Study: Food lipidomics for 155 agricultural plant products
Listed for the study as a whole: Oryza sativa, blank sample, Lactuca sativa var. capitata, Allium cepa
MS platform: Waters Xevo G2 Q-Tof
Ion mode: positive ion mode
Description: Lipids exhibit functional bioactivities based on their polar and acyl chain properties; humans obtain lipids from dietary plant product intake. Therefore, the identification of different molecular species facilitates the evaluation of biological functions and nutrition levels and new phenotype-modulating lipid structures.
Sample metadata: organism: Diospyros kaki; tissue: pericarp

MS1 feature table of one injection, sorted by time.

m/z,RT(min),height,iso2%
570.434,4.86,5.2e2,-
129.104,4.86,4.5e2,-
690.512,4.87,3.7e2,-
392.285,4.87,3.6e2,-
568.412,4.88,7.6e2,-
570.425,4.88,4.4e2,-
207.155,4.88,3.6e2,-
147.935,4.89,7.8e2,-
640.482,4.89,7.8e2,-
600.506,4.89,6.4e2,-
1195.807,4.90,9.2e2,-
714.492,4.90,7.4e2,-
663.569,4.90,7.2e2,-
800.642,4.91,5.8e2,-
714.594,4.91,4.0e2,-
599.491,4.91,8.1e2,-
690.465,4.91,7.2e2,-
814.635,4.91,4.3e2,-
732.556,4.91,8.7e2,-
842.578,4.91,7.9e2,-
844.595,4.91,4.0e2,-
785.575,4.92,5.9e2,-
783.596,4.92,4.7e2,-
114.093,4.92,4.3e2,-
431.375,4.92,3.5e2,-
149.931,4.92,9.6e2,-
746.570,4.92,8.0e2,-
612.188,4.92,6.5e2,-
171.152,4.92,5.5e2,-
111.090,4.92,4.7e2,-
843.597,4.92,4.3e2,-
570.444,4.92,4.2e2,-
183.154,4.92,3.7e2,-
715.513,4.92,3.4e2,-
1194.857,4.94,8.2e2,-
627.588,4.94,6.9e2,-
789.600,4.94,5.3e2,-
813.630,4.94,5.2e2,-
654.560,4.94,5.1e2,-
628.572,4.94,3.3e2,-
